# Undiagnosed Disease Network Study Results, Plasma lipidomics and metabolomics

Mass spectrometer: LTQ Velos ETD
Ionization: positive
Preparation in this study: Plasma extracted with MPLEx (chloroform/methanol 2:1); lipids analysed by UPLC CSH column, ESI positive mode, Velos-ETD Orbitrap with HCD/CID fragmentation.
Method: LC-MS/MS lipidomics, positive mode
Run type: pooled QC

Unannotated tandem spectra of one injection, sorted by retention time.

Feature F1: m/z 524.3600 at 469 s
VERY STRONG (> 50 %) at m/z 505.403, 506.367.
STRONG (15–50 %) at m/z 184.055.
MEDIUM (4–15 %) at m/z 185.053, 186.079, 504.539.

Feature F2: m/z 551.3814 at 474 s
VERY STRONG (> 50 %) at m/z 492.371.
STRONG (15–50 %) at m/z 533.467.
MEDIUM (4–15 %) at m/z 491.367, 542.651.

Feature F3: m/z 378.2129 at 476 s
VERY STRONG (> 50 %) at m/z 360.322, 361.197.
STRONG (15–50 %) at m/z 97.081, 99.080, 113.148, 115.146, 123.064, 141.137, 157.149, 195.099, 196.189, 248.264, 343.155, 359.310.

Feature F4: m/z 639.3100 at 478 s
VERY STRONG (> 50 %) at m/z 583.251.
STRONG (15–50 %) at m/z 526.185, 527.188, 582.247, 639.313.
MEDIUM (4–15 %) at m/z 393.087, 394.091, 395.093.

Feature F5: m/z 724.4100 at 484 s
VERY STRONG (> 50 %) at m/z 706.474, 707.478.
STRONG (15–50 %) at m/z 664.399, 665.458, 666.364, 678.347, 688.425, 689.472, 715.945.
MEDIUM (4–15 %) at m/z 594.385, 603.241, 636.478, 650.317, 663.536.

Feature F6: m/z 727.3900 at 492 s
VERY STRONG (> 50 %) at m/z 669.332.
STRONG (15–50 %) at m/z 613.271, 727.385.
MEDIUM (4–15 %) at m/z 369.184, 557.204.

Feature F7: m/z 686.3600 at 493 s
VERY STRONG (> 50 %) at m/z 669.411.
MEDIUM (4–15 %) at m/z 386.211, 401.146, 668.597.

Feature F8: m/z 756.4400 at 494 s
VERY STRONG (> 50 %) at m/z 669.373, 747.334.
MEDIUM (4–15 %) at m/z 635.118, 738.490, 748.113.

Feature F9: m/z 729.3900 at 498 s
VERY STRONG (> 50 %) at m/z 670.463, 671.449.
MEDIUM (4–15 %) at m/z 669.476.

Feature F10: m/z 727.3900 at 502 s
VERY STRONG (> 50 %) at m/z 669.333.
STRONG (15–50 %) at m/z 613.270, 727.386.
MEDIUM (4–15 %) at m/z 123.042, 237.110, 293.128, 307.112, 369.185, 557.200.

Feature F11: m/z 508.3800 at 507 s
VERY STRONG (> 50 %) at m/z 104.097.
STRONG (15–50 %) at m/z 490.423.
MEDIUM (4–15 %) at m/z 184.090, 377.348, 431.379, 448.299, 449.310, 472.416, 489.407, 491.303.

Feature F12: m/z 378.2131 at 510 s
VERY STRONG (> 50 %) at m/z 319.195.
MEDIUM (4–15 %) at m/z 97.065, 99.044, 318.211, 320.197, 337.206.

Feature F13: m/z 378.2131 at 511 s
VERY STRONG (> 50 %) at m/z 319.236.
STRONG (15–50 %) at m/z 360.329, 361.213.
MEDIUM (4–15 %) at m/z 97.094, 99.111, 111.072, 113.072, 141.117, 156.989, 195.224, 248.207, 318.238, 320.246, 343.259.

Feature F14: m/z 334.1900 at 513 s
VERY STRONG (> 50 %) at m/z 316.232, 317.148.
STRONG (15–50 %) at m/z 97.034, 101.048, 109.135, 113.052, 115.135, 149.087, 157.122, 169.153, 171.115, 215.197, 299.121.
MEDIUM (4–15 %) at m/z 274.147.

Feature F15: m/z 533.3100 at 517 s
VERY STRONG (> 50 %) at m/z 515.358.
STRONG (15–50 %) at m/z 497.445, 516.282, 524.812.
MEDIUM (4–15 %) at m/z 403.234, 417.419, 419.335, 445.341, 459.369, 473.194, 475.396, 489.167, 498.289, 501.448.

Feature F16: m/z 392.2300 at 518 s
VERY STRONG (> 50 %) at m/z 374.277, 375.176.
STRONG (15–50 %) at m/z 99.016, 149.102, 157.090, 195.142, 279.250, 280.231, 336.322, 357.183, 373.401.
MEDIUM (4–15 %) at m/z 97.116, 113.109, 150.072.

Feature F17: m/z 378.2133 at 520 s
VERY STRONG (> 50 %) at m/z 99.026, 319.216, 360.347, 361.209.
STRONG (15–50 %) at m/z 97.068, 101.075, 111.078, 115.056, 123.150, 157.060, 248.287, 318.215.
MEDIUM (4–15 %) at m/z 95.088, 343.300.

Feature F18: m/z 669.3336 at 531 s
VERY STRONG (> 50 %) at m/z 369.183, 557.208, 613.271.
STRONG (15–50 %) at m/z 181.027, 313.121, 669.333.
MEDIUM (4–15 %) at m/z 245.095, 283.110, 501.145.

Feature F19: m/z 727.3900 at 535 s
VERY STRONG (> 50 %) at m/z 597.291, 667.384, 669.383, 709.469.
STRONG (15–50 %) at m/z 267.140, 323.076, 409.204, 423.188, 425.225, 481.346, 497.284, 639.465, 653.277, 708.622.

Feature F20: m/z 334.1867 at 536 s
VERY STRONG (> 50 %) at m/z 316.292, 317.129.
STRONG (15–50 %) at m/z 97.106, 99.078, 101.099, 113.014, 115.035, 169.071, 215.184, 274.130, 299.193.
MEDIUM (4–15 %) at m/z 109.060, 149.078, 171.137.

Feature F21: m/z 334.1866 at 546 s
VERY STRONG (> 50 %) at m/z 316.282, 317.235.
STRONG (15–50 %) at m/z 97.131, 113.081, 115.107, 157.132, 167.087, 169.220, 171.008, 215.159, 299.233.
MEDIUM (4–15 %) at m/z 99.134, 110.983, 273.979.

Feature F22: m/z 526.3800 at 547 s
VERY STRONG (> 50 %) at m/z 507.447, 508.395.
STRONG (15–50 %) at m/z 184.099.
MEDIUM (4–15 %) at m/z 185.094, 186.108, 506.747.

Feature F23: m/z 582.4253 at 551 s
VERY STRONG (> 50 %) at m/z 524.352, 565.449.
MEDIUM (4–15 %) at m/z 283.266, 526.282, 547.322, 564.437.

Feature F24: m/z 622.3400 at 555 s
VERY STRONG (> 50 %) at m/z 562.352.
STRONG (15–50 %) at m/z 563.302, 604.476, 605.450.
MEDIUM (4–15 %) at m/z 184.047, 503.272, 506.337, 561.733, 586.629, 587.459, 603.458, 612.758, 613.647, 616.369.

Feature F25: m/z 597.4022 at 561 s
VERY STRONG (> 50 %) at m/z 219.178.
STRONG (15–50 %) at m/z 580.394.
MEDIUM (4–15 %) at m/z 579.586.

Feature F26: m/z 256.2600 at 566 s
VERY STRONG (> 50 %) at m/z 238.132, 239.123.
STRONG (15–50 %) at m/z 196.166.
MEDIUM (4–15 %) at m/z 137.100, 197.011, 210.254, 211.038, 220.190, 221.175.

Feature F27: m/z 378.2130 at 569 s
VERY STRONG (> 50 %) at m/z 360.282, 361.225.
STRONG (15–50 %) at m/z 97.126, 99.062, 111.101, 113.124, 115.073, 123.124, 142.113, 157.069, 248.122, 318.249, 343.311, 359.282.

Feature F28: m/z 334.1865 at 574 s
VERY STRONG (> 50 %) at m/z 316.264, 317.170.
STRONG (15–50 %) at m/z 97.084, 99.113, 101.139, 113.124, 115.097, 123.135, 149.131, 157.082, 169.094, 171.187, 215.103, 299.190.

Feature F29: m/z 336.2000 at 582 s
VERY STRONG (> 50 %) at m/z 123.081, 318.209.
STRONG (15–50 %) at m/z 97.099, 108.004, 116.014, 139.048, 142.010, 164.108, 167.939, 197.957, 204.138, 230.791, 248.209, 283.329.

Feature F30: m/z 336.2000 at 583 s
VERY STRONG (> 50 %) at m/z 318.338.
STRONG (15–50 %) at m/z 319.159.
MEDIUM (4–15 %) at m/z 101.113, 123.135, 150.164, 248.270, 251.312, 261.053, 276.247, 278.215, 292.203, 294.246, 300.255, 301.258.

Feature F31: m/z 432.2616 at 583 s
VERY STRONG (> 50 %) at m/z 415.342.
STRONG (15–50 %) at m/z 416.228.
MEDIUM (4–15 %) at m/z 283.310, 303.144, 319.125, 321.043, 373.143, 375.291, 387.297, 389.233, 397.409, 398.187, 414.345, 424.999.

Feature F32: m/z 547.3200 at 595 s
VERY STRONG (> 50 %) at m/z 529.499.
STRONG (15–50 %) at m/z 417.281, 487.325, 528.614, 530.379.
MEDIUM (4–15 %) at m/z 264.993, 443.355, 447.313, 459.321, 473.317, 489.308, 503.332, 511.337, 512.267.

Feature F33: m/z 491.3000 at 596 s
VERY STRONG (> 50 %) at m/z 491.299.
STRONG (15–50 %) at m/z 473.349.
MEDIUM (4–15 %) at m/z 403.301, 431.193, 433.392, 447.252, 455.386, 472.412, 474.255.
WEAK (≤ 4 %) at m/z 361.210, 391.251, 429.414, 445.346, 482.791.

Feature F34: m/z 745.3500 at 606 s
VERY STRONG (> 50 %) at m/z 184.074.
STRONG (15–50 %) at m/z 133.086, 631.240, 687.297.
MEDIUM (4–15 %) at m/z 123.042, 137.058, 177.112, 181.083, 185.078, 195.099, 197.080, 255.121, 325.162, 575.171.

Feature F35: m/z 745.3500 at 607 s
VERY STRONG (> 50 %) at m/z 687.371, 727.515.
STRONG (15–50 %) at m/z 728.638.
MEDIUM (4–15 %) at m/z 184.035, 615.435, 657.529, 683.858, 684.730, 685.429, 709.403, 710.629.

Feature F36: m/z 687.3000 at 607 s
VERY STRONG (> 50 %) at m/z 631.236.
STRONG (15–50 %) at m/z 387.150, 575.174, 687.299.
MEDIUM (4–15 %) at m/z 198.993, 331.087, 519.111.

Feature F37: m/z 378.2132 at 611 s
VERY STRONG (> 50 %) at m/z 99.091, 360.365, 361.236.
STRONG (15–50 %) at m/z 113.080, 115.128, 123.132, 141.063, 157.115, 248.238, 290.173, 318.277, 343.262, 359.356.
MEDIUM (4–15 %) at m/z 320.307.

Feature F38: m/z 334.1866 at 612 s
VERY STRONG (> 50 %) at m/z 316.203, 317.150.
STRONG (15–50 %) at m/z 97.102, 99.095, 101.092, 113.109, 115.093, 169.132, 171.119, 215.081, 257.160, 274.130, 299.153.
MEDIUM (4–15 %) at m/z 204.105.

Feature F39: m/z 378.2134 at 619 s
VERY STRONG (> 50 %) at m/z 360.293, 361.228.
STRONG (15–50 %) at m/z 95.116, 99.088, 101.141, 113.016, 115.094, 123.072, 141.136, 157.070, 248.125, 318.173, 342.333, 343.344.

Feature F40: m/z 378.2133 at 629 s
VERY STRONG (> 50 %) at m/z 360.240, 361.275.
STRONG (15–50 %) at m/z 97.057, 99.035, 101.138, 113.072, 115.121, 123.090, 157.103, 248.142, 317.968, 342.946, 359.368.
MEDIUM (4–15 %) at m/z 111.102.

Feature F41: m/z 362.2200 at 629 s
VERY STRONG (> 50 %) at m/z 345.154.
STRONG (15–50 %) at m/z 99.028, 344.331.
MEDIUM (4–15 %) at m/z 111.148, 113.027, 115.083, 132.161, 139.125, 157.022, 232.158, 302.033, 326.368, 327.245, 343.367.

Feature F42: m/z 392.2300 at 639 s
VERY STRONG (> 50 %) at m/z 149.024.
STRONG (15–50 %) at m/z 97.065, 99.044, 101.059, 113.060, 115.076, 123.082, 131.070, 150.027.
MEDIUM (4–15 %) at m/z 109.064, 141.091, 169.086, 176.831, 274.277.

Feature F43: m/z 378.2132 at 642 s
VERY STRONG (> 50 %) at m/z 360.221, 361.257.
STRONG (15–50 %) at m/z 97.058, 99.064, 101.060, 113.058, 115.039, 123.137, 141.168, 157.052, 248.216, 318.237, 343.239, 359.234.

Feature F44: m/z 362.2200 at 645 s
VERY STRONG (> 50 %) at m/z 344.366, 345.196.
STRONG (15–50 %) at m/z 99.037, 157.155.
MEDIUM (4–15 %) at m/z 97.134, 101.085, 113.020, 115.021, 123.157, 132.113, 181.097, 302.124, 327.243, 343.295.

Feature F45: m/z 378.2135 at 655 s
VERY STRONG (> 50 %) at m/z 360.268, 361.181.
STRONG (15–50 %) at m/z 97.099, 99.058, 111.112, 113.054, 115.070, 123.153, 141.087, 157.132, 248.231, 318.184, 343.172.
MEDIUM (4–15 %) at m/z 155.155.

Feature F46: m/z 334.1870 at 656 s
VERY STRONG (> 50 %) at m/z 316.290, 317.201.
STRONG (15–50 %) at m/z 97.128, 101.140, 149.179, 169.160, 171.027, 204.192, 215.169, 298.254, 299.122.
MEDIUM (4–15 %) at m/z 109.137, 123.147, 167.009.

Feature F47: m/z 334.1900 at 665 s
VERY STRONG (> 50 %) at m/z 316.257, 317.242.
STRONG (15–50 %) at m/z 99.049, 101.115, 113.103, 115.064, 149.148, 157.180, 169.146, 171.171, 215.035, 299.164.
MEDIUM (4–15 %) at m/z 141.058, 167.118.

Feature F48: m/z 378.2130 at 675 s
VERY STRONG (> 50 %) at m/z 360.266, 361.180.
STRONG (15–50 %) at m/z 97.053, 99.042, 101.112, 111.117, 113.045, 115.081, 123.119, 141.081, 157.081, 248.144, 318.184, 359.275.

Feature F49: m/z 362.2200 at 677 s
VERY STRONG (> 50 %) at m/z 345.173.
STRONG (15–50 %) at m/z 99.059, 344.300.
MEDIUM (4–15 %) at m/z 97.059, 101.113, 113.070, 115.101, 123.025, 157.044, 181.058, 302.249, 305.286, 327.235, 343.349.

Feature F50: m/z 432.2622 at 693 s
VERY STRONG (> 50 %) at m/z 415.314, 416.354.
STRONG (15–50 %) at m/z 373.240.
MEDIUM (4–15 %) at m/z 312.305, 313.318, 319.233, 320.777, 333.244, 345.275, 375.305, 389.358, 397.314, 398.308, 414.427.

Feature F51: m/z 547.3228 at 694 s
VERY STRONG (> 50 %) at m/z 529.453.
STRONG (15–50 %) at m/z 487.196, 489.233, 528.622, 530.389.
MEDIUM (4–15 %) at m/z 417.295, 447.235, 459.363, 473.355, 485.498, 501.373, 503.310, 511.427, 512.409.

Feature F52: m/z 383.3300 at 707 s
VERY STRONG (> 50 %) at m/z 383.326.
MEDIUM (4–15 %) at m/z 323.224, 365.280.
WEAK (≤ 4 %) at m/z 123.116, 137.046, 251.034, 253.116, 267.169, 269.077, 295.178, 309.160, 324.270, 337.188, 347.359.

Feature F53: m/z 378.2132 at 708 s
VERY STRONG (> 50 %) at m/z 360.273, 361.210.
STRONG (15–50 %) at m/z 97.116, 99.089, 101.086, 113.059, 115.130, 123.073, 141.158, 157.044, 248.235, 318.234, 343.259, 359.430.

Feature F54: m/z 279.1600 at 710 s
VERY STRONG (> 50 %) at m/z 167.015, 261.162, 279.163.
STRONG (15–50 %) at m/z 149.036, 233.108, 243.154.
MEDIUM (4–15 %) at m/z 123.098, 151.109, 191.083, 205.106, 219.195, 221.086, 223.179, 237.169.

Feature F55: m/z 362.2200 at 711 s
VERY STRONG (> 50 %) at m/z 345.208.
STRONG (15–50 %) at m/z 344.293.
MEDIUM (4–15 %) at m/z 97.126, 99.076, 101.078, 113.079, 123.119, 157.001, 215.121, 243.236, 302.268, 326.651, 327.270, 343.398.

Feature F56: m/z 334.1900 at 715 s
VERY STRONG (> 50 %) at m/z 316.219, 317.182.
STRONG (15–50 %) at m/z 97.107, 101.128, 109.083, 113.141, 115.078, 157.155, 169.048, 171.078, 215.119, 274.340, 299.227.
MEDIUM (4–15 %) at m/z 149.117.

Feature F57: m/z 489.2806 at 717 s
VERY STRONG (> 50 %) at m/z 317.107, 335.117.
STRONG (15–50 %) at m/z 204.982, 222.992.
MEDIUM (4–15 %) at m/z 95.085, 109.102, 133.085, 265.003, 291.128, 330.247, 353.127, 471.376, 471.424.

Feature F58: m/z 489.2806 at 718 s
VERY STRONG (> 50 %) at m/z 317.067, 377.124, 471.364, 480.775.
STRONG (15–50 %) at m/z 429.177, 472.252.
MEDIUM (4–15 %) at m/z 335.131, 359.272, 401.223, 431.273, 453.317, 454.318, 457.353, 470.408.

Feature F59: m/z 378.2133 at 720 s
VERY STRONG (> 50 %) at m/z 360.365, 378.212.
STRONG (15–50 %) at m/z 97.060, 99.055, 115.058, 156.996, 248.216, 318.231, 361.178.
MEDIUM (4–15 %) at m/z 111.040, 113.045, 141.113, 195.081, 343.132.

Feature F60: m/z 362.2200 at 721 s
VERY STRONG (> 50 %) at m/z 345.179.
STRONG (15–50 %) at m/z 99.022, 344.409.
MEDIUM (4–15 %) at m/z 97.130, 101.139, 111.025, 113.090, 115.096, 123.029, 157.103, 181.092, 302.226, 326.240, 327.142.

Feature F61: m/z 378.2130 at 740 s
VERY STRONG (> 50 %) at m/z 99.095, 360.322, 361.219.
STRONG (15–50 %) at m/z 95.057, 113.105, 115.118, 123.066, 141.131, 157.148, 248.187, 318.040, 342.303, 343.189, 359.384.

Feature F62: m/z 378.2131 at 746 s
VERY STRONG (> 50 %) at m/z 360.246, 361.269.
STRONG (15–50 %) at m/z 97.125, 99.130, 101.043, 111.078, 115.107, 123.141, 141.053, 157.096, 248.098, 318.076, 343.283, 359.302.

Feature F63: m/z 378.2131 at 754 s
VERY STRONG (> 50 %) at m/z 360.249, 378.218.
STRONG (15–50 %) at m/z 97.127, 99.057, 111.127, 113.049, 115.018, 157.092, 361.160.
MEDIUM (4–15 %) at m/z 123.125, 141.126, 248.134, 318.180, 359.403.

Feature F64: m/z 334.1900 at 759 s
VERY STRONG (> 50 %) at m/z 316.252, 317.161.
STRONG (15–50 %) at m/z 99.096, 109.144, 113.027, 157.154, 167.176, 169.011, 171.072, 215.183, 299.205.
MEDIUM (4–15 %) at m/z 123.045, 187.115, 257.067.

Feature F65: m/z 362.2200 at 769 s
VERY STRONG (> 50 %) at m/z 345.154.
STRONG (15–50 %) at m/z 99.015, 344.201.
MEDIUM (4–15 %) at m/z 97.116, 111.085, 113.036, 115.147, 123.027, 132.173, 157.072, 232.170, 302.182, 326.169, 327.224.

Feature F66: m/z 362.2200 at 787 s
VERY STRONG (> 50 %) at m/z 345.182.
STRONG (15–50 %) at m/z 99.065, 327.208, 344.422.
MEDIUM (4–15 %) at m/z 101.114, 111.107, 113.059, 115.158, 123.042, 132.144, 157.151, 243.166, 302.233, 343.410.

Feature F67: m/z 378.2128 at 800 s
VERY STRONG (> 50 %) at m/z 360.138, 361.152.
STRONG (15–50 %) at m/z 97.093, 99.047, 110.975, 113.058, 115.139, 123.166, 157.106, 248.106, 318.200, 343.264.
MEDIUM (4–15 %) at m/z 101.106, 141.141.

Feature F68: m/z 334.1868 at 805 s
VERY STRONG (> 50 %) at m/z 316.194, 317.246.
STRONG (15–50 %) at m/z 97.122, 99.113, 109.087, 113.097, 115.061, 149.166, 157.086, 167.086, 169.151, 171.168, 215.192, 274.224.

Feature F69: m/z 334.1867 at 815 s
VERY STRONG (> 50 %) at m/z 316.233, 317.174.
STRONG (15–50 %) at m/z 101.139, 113.103, 115.045, 157.055, 171.125, 215.104, 299.215.
MEDIUM (4–15 %) at m/z 99.133, 141.047, 158.959, 169.141, 274.121.

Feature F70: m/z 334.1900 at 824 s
VERY STRONG (> 50 %) at m/z 316.208, 317.261.
STRONG (15–50 %) at m/z 101.011, 113.078, 115.124, 157.130, 169.152, 171.106, 215.150, 274.229, 299.209.
MEDIUM (4–15 %) at m/z 149.120, 271.220, 298.188.

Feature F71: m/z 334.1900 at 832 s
VERY STRONG (> 50 %) at m/z 316.239, 317.199.
STRONG (15–50 %) at m/z 97.026, 99.030, 101.112, 113.091, 115.144, 157.061, 169.014, 171.174, 215.106, 299.165.
MEDIUM (4–15 %) at m/z 111.104, 149.025.

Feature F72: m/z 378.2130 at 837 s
VERY STRONG (> 50 %) at m/z 360.285, 361.217.
STRONG (15–50 %) at m/z 97.096, 99.130, 111.142, 113.025, 115.108, 123.167, 141.153, 157.116, 248.240, 343.234.
MEDIUM (4–15 %) at m/z 336.352, 342.314.

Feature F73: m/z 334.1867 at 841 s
VERY STRONG (> 50 %) at m/z 316.228, 317.256.
STRONG (15–50 %) at m/z 97.071, 99.106, 101.040, 113.085, 115.127, 157.128, 169.097, 171.090, 215.162, 274.119, 299.262.
MEDIUM (4–15 %) at m/z 123.075.

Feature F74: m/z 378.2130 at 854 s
VERY STRONG (> 50 %) at m/z 360.248, 361.153.
STRONG (15–50 %) at m/z 99.072, 101.055, 111.121, 113.068, 115.131, 123.108, 141.032, 157.108, 248.222, 318.318, 342.072, 343.166.

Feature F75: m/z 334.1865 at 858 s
VERY STRONG (> 50 %) at m/z 316.183, 317.108.
STRONG (15–50 %) at m/z 97.026, 99.072, 101.052, 109.071, 113.007, 115.106, 157.084, 166.964, 168.910, 171.130, 215.154, 274.212.

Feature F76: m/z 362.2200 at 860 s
VERY STRONG (> 50 %) at m/z 345.138.
STRONG (15–50 %) at m/z 344.315.
MEDIUM (4–15 %) at m/z 97.052, 99.058, 101.125, 113.114, 123.078, 157.015, 243.229, 285.219, 302.131, 326.310, 327.188, 343.271.

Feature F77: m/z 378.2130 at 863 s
VERY STRONG (> 50 %) at m/z 99.053, 360.323, 361.267.
STRONG (15–50 %) at m/z 97.080, 101.052, 111.102, 113.156, 115.052, 123.152, 141.179, 157.114, 248.170, 318.314, 343.218.

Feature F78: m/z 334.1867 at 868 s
VERY STRONG (> 50 %) at m/z 316.292, 317.207.
STRONG (15–50 %) at m/z 99.099, 101.089, 113.123, 115.055, 157.136, 169.168, 171.120, 215.178.
MEDIUM (4–15 %) at m/z 111.080, 149.065, 167.052, 274.249.

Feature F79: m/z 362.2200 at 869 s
VERY STRONG (> 50 %) at m/z 345.136.
STRONG (15–50 %) at m/z 99.093, 327.214, 344.185.
MEDIUM (4–15 %) at m/z 101.005, 109.126, 113.031, 115.042, 123.135, 157.122, 181.210, 243.133, 299.231, 302.260.

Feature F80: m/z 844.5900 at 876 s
VERY STRONG (> 50 %) at m/z 826.593, 827.418.
STRONG (15–50 %) at m/z 714.465, 723.346, 724.633, 784.725, 786.806, 808.532, 809.764, 812.508, 836.112.
MEDIUM (4–15 %) at m/z 513.605, 520.461, 800.544.

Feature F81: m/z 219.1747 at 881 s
VERY STRONG (> 50 %) at m/z 159.110, 201.166.
STRONG (15–50 %) at m/z 177.211, 191.121.
MEDIUM (4–15 %) at m/z 99.099, 109.094, 119.088, 123.134, 135.110, 137.149, 161.197, 178.025, 202.007, 203.239.

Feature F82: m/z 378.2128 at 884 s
VERY STRONG (> 50 %) at m/z 99.025, 360.244, 361.221.
STRONG (15–50 %) at m/z 97.088, 100.991, 111.100, 113.144, 115.050, 141.179, 157.083, 248.211, 318.138, 343.282, 359.357.

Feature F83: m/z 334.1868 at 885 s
VERY STRONG (> 50 %) at m/z 316.279, 317.148.
STRONG (15–50 %) at m/z 97.096, 99.131, 101.084, 113.103, 115.140, 149.025, 157.052, 169.204, 171.166, 215.163, 299.210.
MEDIUM (4–15 %) at m/z 274.111.

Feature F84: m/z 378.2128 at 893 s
VERY STRONG (> 50 %) at m/z 360.257, 361.189.
STRONG (15–50 %) at m/z 97.090, 99.090, 101.089, 111.098, 113.067, 115.035, 123.121, 141.062, 157.097, 248.074, 318.215, 359.340.

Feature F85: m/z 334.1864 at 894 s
VERY STRONG (> 50 %) at m/z 316.266, 317.146.
STRONG (15–50 %) at m/z 97.073, 101.135, 113.118, 115.147, 157.100, 167.158, 169.221, 171.143, 215.206, 274.179.
MEDIUM (4–15 %) at m/z 99.138, 299.070.

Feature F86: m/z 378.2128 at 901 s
VERY STRONG (> 50 %) at m/z 360.276, 361.260.
STRONG (15–50 %) at m/z 97.117, 99.080, 101.130, 111.145, 113.104, 115.045, 141.129, 157.087, 248.248, 318.133, 359.378.
MEDIUM (4–15 %) at m/z 290.223.

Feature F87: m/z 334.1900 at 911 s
VERY STRONG (> 50 %) at m/z 316.183, 317.167.
STRONG (15–50 %) at m/z 97.079, 99.113, 101.141, 113.148, 115.136, 123.101, 157.180, 169.066, 171.096, 215.135, 274.265, 299.178.

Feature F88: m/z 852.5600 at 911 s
VERY STRONG (> 50 %) at m/z 184.074.
MEDIUM (4–15 %) at m/z 283.020.

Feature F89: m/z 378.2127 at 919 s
VERY STRONG (> 50 %) at m/z 360.314, 361.221.
STRONG (15–50 %) at m/z 97.111, 113.052, 115.062, 123.127, 141.112, 157.087, 195.162, 248.198, 318.281, 343.279, 359.306.
MEDIUM (4–15 %) at m/z 101.065.

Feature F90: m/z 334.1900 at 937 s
VERY STRONG (> 50 %) at m/z 316.232, 317.181.
STRONG (15–50 %) at m/z 97.058, 101.104, 113.120, 115.103, 157.148, 169.109, 171.045, 215.115, 299.244.
MEDIUM (4–15 %) at m/z 99.127, 148.911, 274.140.

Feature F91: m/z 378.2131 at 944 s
VERY STRONG (> 50 %) at m/z 99.042, 157.138, 360.281, 361.220.
STRONG (15–50 %) at m/z 97.027, 101.090, 113.083, 115.058, 123.036, 141.067, 195.161, 248.270, 318.227, 343.193.
